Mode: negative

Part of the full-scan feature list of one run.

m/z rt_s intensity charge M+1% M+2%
156.893 536 3.5e1 - - -
160.891 537 4.3e1 - - -
200.889 539 3.2e1 - - -
164.896 544 3.2e1 - - -
159.892 545 3.9e1 - - -
162.892 549 6.9e1 - - -
200.892 550 3.2e1 - - -
156.894 564 3.5e1 - - -
156.894 570 3.1e1 - - -
200.889 603 3.7e1 - - -
122.968 605 4.1e1 - - -
200.893 608 4.3e1 - - -
160.893 614 3.8e1 - - -
160.890 625 3.4e1 - - -
162.893 642 5.0e1 - - -
200.891 669 4.7e1 - - -
162.890 685 4.5e1 - - -
122.969 688 4.4e1 - - -
160.892 697 3.7e1 - - -
200.892 707 4.2e1 - - -
265.146 707 4.1e1 - - -
200.889 716 4.0e1 - - -
162.891 720 4.3e1 - - -
200.890 736 4.2e1 - - -
485.278 763 8.7e1 1 33 -
200.892 769 4.7e1 - - -
162.893 796 3.3e1 - - -
309.174 812 3.1e1 - - -
164.891 826 3.1e1 - - -
200.891 842 4.7e1 - - -
200.894 854 3.8e1 - - -
200.891 860 4.2e1 - - -
200.889 885 3.2e1 - - -
353.198 904 3.6e1 - - -
144.893 909 3.5e1 - - -
156.894 912 4.1e1 - - -
159.892 914 3.6e1 - - -
116.926 915 2.4e2 - - -
161.892 917 3.4e1 - - -
146.898 918 3.6e1 - - -
146.895 922 3.3e1 - - -
160.891 923 5.4e1 - - -
164.894 924 3.6e1 - - -
162.892 928 6.7e1 - - -
821.540 931 4.2e1 - - -
821.527 935 4.4e1 - - -
925.225 939 4.0e1 - - -
713.183 939 3.9e1 - - -
114.935 941 3.2e1 - - -
123.903 942 4.6e1 - - -
212.834 942 3.1e1 - - -
214.833 947 4.7e1 - - -
125.901 950 3.3e1 - - -
959.588 952 1.0e2 1 57 19
223.796 952 3.3e1 - - -
713.170 955 4.8e1 - - -
925.218 957 3.2e1 - - -
144.890 962 3.1e1 - - -
200.855 964 4.4e1 - - -
925.215 972 3.3e1 - - -
925.233 981 3.2e1 - - -
117.925 986 5.1e1 - - -
199.850 987 5.8e1 - - -
383.706 989 3.9e1 - - -
200.856 991 1.0e2 - - -
100.933 995 1.8e2 - - -
101.933 999 3.6e1 - - -
383.709 1001 3.6e1 - - -
452.406 1022 5.6e1 - - -
925.226 1024 3.4e1 - - -
200.856 1025 1.1e2 - - -
115.918 1026 3.9e2 - - -
383.702 1026 3.6e1 - - -
199.849 1031 6.0e1 - - -
113.926 1031 3.8e1 - - -
485.281 1034 3.1e1 - - -
200.854 1041 7.0e1 - - -
293.176 1045 8.1e1 1 21 -
101.934 1045 3.2e1 - - -
925.226 1049 3.3e1 - - -
182.987 1051 3.6e1 - - -
167.877 1059 3.4e1 - - -
112.985 1062 1.5e2 - - -
520.906 1062 3.9e1 - - -
316.945 1063 5.3e1 - - -
588.899 1063 4.1e1 - - -
452.923 1063 3.8e1 - - -
248.959 1064 8.1e1 - - -
114.936 1066 7.2e1 - - -
159.892 1070 8.3e1 - - -
132.868 1072 3.7e1 - - -
103.920 1073 7.8e1 - - -
644.624 1074 3.2e1 - - -
420.784 1075 5.0e1 - - -
654.638 1075 3.9e1 - - -
307.853 1076 1.1e2 - - -
570.708 1076 5.8e1 - - -
537.705 1076 5.2e1 - - -
173.867 1076 4.2e1 - - -
658.633 1076 3.8e1 - - -
102.949 1077 9.2e1 - - -
541.706 1077 7.6e1 - - -
263.863 1077 4.5e1 - - -
352.851 1078 1.4e2 1 19 -
146.937 1078 1.2e2 - - -
190.925 1078 9.7e1 - - -
469.772 1078 3.9e1 - - -
391.780 1078 3.4e1 - - -
424.764 1079 9.1e1 - - -
262.851 1081 5.4e1 - - -
453.778 1081 5.3e1 - - -
496.702 1081 4.7e1 - - -
644.610 1081 3.4e1 - - -
335.774 1082 3.2e1 - - -
190.882 1084 3.9e1 - - -
146.896 1085 5.5e1 - - -
360.716 1085 3.8e1 - - -
567.620 1085 3.6e1 - - -
190.885 1085 3.5e1 - - -
299.783 1086 3.2e1 - - -
164.894 1087 7.5e1 - - -
306.781 1087 6.9e1 - - -
158.892 1087 6.5e1 - - -
308.783 1087 5.3e1 - - -
307.857 1087 4.2e1 - - -
304.786 1088 6.8e1 - - -
305.783 1088 5.9e1 - - -
143.898 1088 3.2e1 - - -
359.712 1089 3.3e1 - - -
303.782 1090 4.9e1 - - -
300.780 1090 3.8e1 - - -
361.714 1090 3.7e1 - - -
307.785 1092 5.2e1 - - -
302.783 1096 6.0e1 - - -
300.785 1096 3.4e1 - - -
301.783 1097 3.7e1 - - -
146.899 1098 3.8e1 - - -
305.786 1100 4.6e1 - - -
304.786 1101 6.5e1 - - -
250.944 1103 5.0e1 - - -
248.935 1104 4.0e1 - - -
308.777 1112 4.4e1 - - -
306.779 1115 3.9e1 - - -
305.786 1116 3.9e1 - - -
306.785 1119 4.5e1 - - -
302.784 1122 5.1e1 - - -
304.786 1125 3.8e1 - - -
250.941 1129 5.0e1 - - -
156.892 1132 5.4e1 - - -
304.781 1132 5.2e1 - - -
250.939 1136 4.9e1 - - -
146.900 1137 3.5e1 - - -
306.784 1138 3.9e1 - - -
305.785 1139 3.6e1 - - -
304.783 1140 4.1e1 - - -
248.940 1141 4.8e1 - - -
246.936 1142 4.3e1 - - -
304.787 1149 3.4e1 - - -
250.939 1150 3.7e1 - - -
158.891 1158 3.7e1 - - -
